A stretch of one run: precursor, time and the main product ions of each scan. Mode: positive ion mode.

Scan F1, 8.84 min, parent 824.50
801.387 100,
802.389 37,
803.396 18,
804.389 6,
821.491 3,
805.388 3,
808.494 2,
807.479 2,
794.500 2,
804.162 2

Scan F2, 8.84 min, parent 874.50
868.508 100,
872.534 80,
857.328 75,
864.518 73,
872.876 72,
863.523 65,
869.520 54,
850.539 52,
862.522 44,
874.505 44

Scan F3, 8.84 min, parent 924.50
915.228 100,
915.554 98,
904.464 96,
914.903 90,
909.561 83,
909.888 65,
905.473 62,
910.225 58,
915.895 57,
905.557 51

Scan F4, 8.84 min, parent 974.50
971.379 100,
972.375 53,
964.456 23,
951.478 16,
952.258 15,
965.450 14,
952.588 13,
957.570 10,
952.924 8,
946.583 7

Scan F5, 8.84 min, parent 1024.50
1009.330 100,
1018.600 95,
1019.609 58,
1015.391 39,
1016.402 39,
1015.007 36,
1010.336 36,
1015.511 34,
1016.583 31,
1002.592 28

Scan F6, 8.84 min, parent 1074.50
1063.521 100,
1063.768 88,
1053.519 75,
1063.272 74,
1053.266 74,
1064.030 58,
1064.268 53,
1053.016 49,
1063.012 44,
1053.771 30

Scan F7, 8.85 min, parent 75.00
59.048 100,
61.034 18,
69.042 14,
53.037 12,
52.999 9,
70.066 8,
56.049 6,
58.027 6,
60.047 6,
70.042 5

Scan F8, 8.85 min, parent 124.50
118.085 100,
58.064 82,
59.049 21,
59.072 19,
65.037 15,
121.031 11,
73.062 10,
77.037 8,
81.068 8,
122.092 8

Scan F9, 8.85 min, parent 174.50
162.111 100,
149.022 86,
130.072 51,
163.036 42,
135.043 39,
91.053 28,
70.064 26,
145.067 26,
157.094 25,
115.053 25

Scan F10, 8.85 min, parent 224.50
205.158 100,
149.023 77,
130.030 54,
165.054 42,
220.181 41,
159.065 35,
217.103 34,
219.170 31,
219.053 29,
91.053 26

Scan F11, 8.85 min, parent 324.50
133.084 100,
301.128 76,
89.058 76,
177.111 59,
241.095 46,
120.078 46,
318.193 43,
302.112 38,
283.107 29,
318.694 25

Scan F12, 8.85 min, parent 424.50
421.240 100,
399.259 81,
133.085 55,
89.059 44,
401.202 43,
177.111 41,
413.245 37,
412.749 32,
409.186 32,
402.207 31

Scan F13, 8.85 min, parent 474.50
445.117 100,
341.018 97,
429.086 71,
133.086 61,
459.274 55,
453.214 51,
457.262 48,
446.124 39,
177.111 38,
89.060 37

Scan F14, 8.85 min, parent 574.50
564.357 100,
543.304 40,
133.085 40,
562.343 39,
560.328 38,
563.344 35,
553.833 35,
555.287 35,
547.336 35,
567.277 34

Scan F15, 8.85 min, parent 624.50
608.384 100,
604.359 72,
610.186 53,
355.068 45,
611.192 44,
609.379 40,
612.185 37,
591.354 32,
587.328 29,
613.338 26

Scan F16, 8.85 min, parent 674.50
253.117 100,
120.078 94,
652.409 85,
663.265 84,
663.766 78,
611.245 59,
610.746 45,
653.411 40,
664.269 37,
635.381 35

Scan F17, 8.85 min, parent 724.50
717.368 100,
718.374 36,
719.380 23,
701.397 20,
713.339 12,
720.388 8,
702.401 8,
714.343 5,
701.222 3,
703.399 3

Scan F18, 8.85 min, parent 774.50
757.359 100,
758.367 35,
763.428 33,
761.385 28,
434.203 17,
759.362 17,
764.437 14,
762.384 13,
764.284 7,
769.976 7

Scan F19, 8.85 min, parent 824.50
801.387 100,
802.392 43,
803.394 19,
804.393 7,
821.504 3,
808.497 3,
822.486 3,
805.377 2,
807.475 2,
808.824 2

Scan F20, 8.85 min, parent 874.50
857.327 100,
858.329 51,
868.511 47,
850.531 28,
869.502 25,
872.868 24,
872.533 22,
692.243 21,
864.518 19,
871.535 19

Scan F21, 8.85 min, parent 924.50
904.472 100,
905.468 99,
915.230 99,
914.902 77,
915.569 73,
910.229 72,
909.558 70,
921.503 69,
914.573 68,
915.906 66

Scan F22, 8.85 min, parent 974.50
971.379 100,
972.378 60,
964.449 20,
951.485 18,
952.584 17,
952.258 15,
965.460 14,
957.562 13,
961.568 13,
951.912 10

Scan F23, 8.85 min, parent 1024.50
1018.599 100,
1009.318 64,
1019.603 57,
1010.335 35,
1001.566 34,
1021.583 33,
1014.993 31,
1015.390 30,
1014.502 26,
1002.581 23

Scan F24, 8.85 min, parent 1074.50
1063.525 100,
1064.015 97,
1063.768 91,
1063.271 80,
1053.012 78,
1053.507 67,
1063.013 64,
1053.267 54,
1067.580 37,
1064.287 36

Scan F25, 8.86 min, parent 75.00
59.051 100,
69.044 19,
61.037 18,
60.047 14,
53.002 9,
72.079 8,
60.082 8,
58.063 5,
55.054 4,
70.064 4

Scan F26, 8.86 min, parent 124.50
118.085 100,
58.064 71,
59.049 31,
73.064 28,
59.071 21,
65.037 16,
72.080 10,
121.032 9,
119.088 9,
109.100 8

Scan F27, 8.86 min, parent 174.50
162.113 100,
149.025 84,
135.046 64,
163.040 40,
171.106 36,
133.065 32,
157.096 31,
172.109 26,
135.104 26,
84.081 26

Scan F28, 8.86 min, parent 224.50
205.159 100,
149.023 90,
130.032 43,
217.108 38,
159.066 31,
165.056 31,
193.087 30,
179.070 26,
91.054 24,
155.072 24

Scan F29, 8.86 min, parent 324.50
133.085 100,
89.058 98,
301.121 88,
283.107 75,
318.196 70,
177.111 69,
241.098 67,
120.079 60,
317.116 54,
302.103 46

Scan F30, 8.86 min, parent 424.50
133.087 100,
421.246 97,
413.259 90,
401.197 90,
399.267 75,
89.060 70,
409.186 55,
177.112 52,
417.199 49,
383.221 43

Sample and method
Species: Homo sapiens
Acquired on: TripleTOF 5600+
Sample: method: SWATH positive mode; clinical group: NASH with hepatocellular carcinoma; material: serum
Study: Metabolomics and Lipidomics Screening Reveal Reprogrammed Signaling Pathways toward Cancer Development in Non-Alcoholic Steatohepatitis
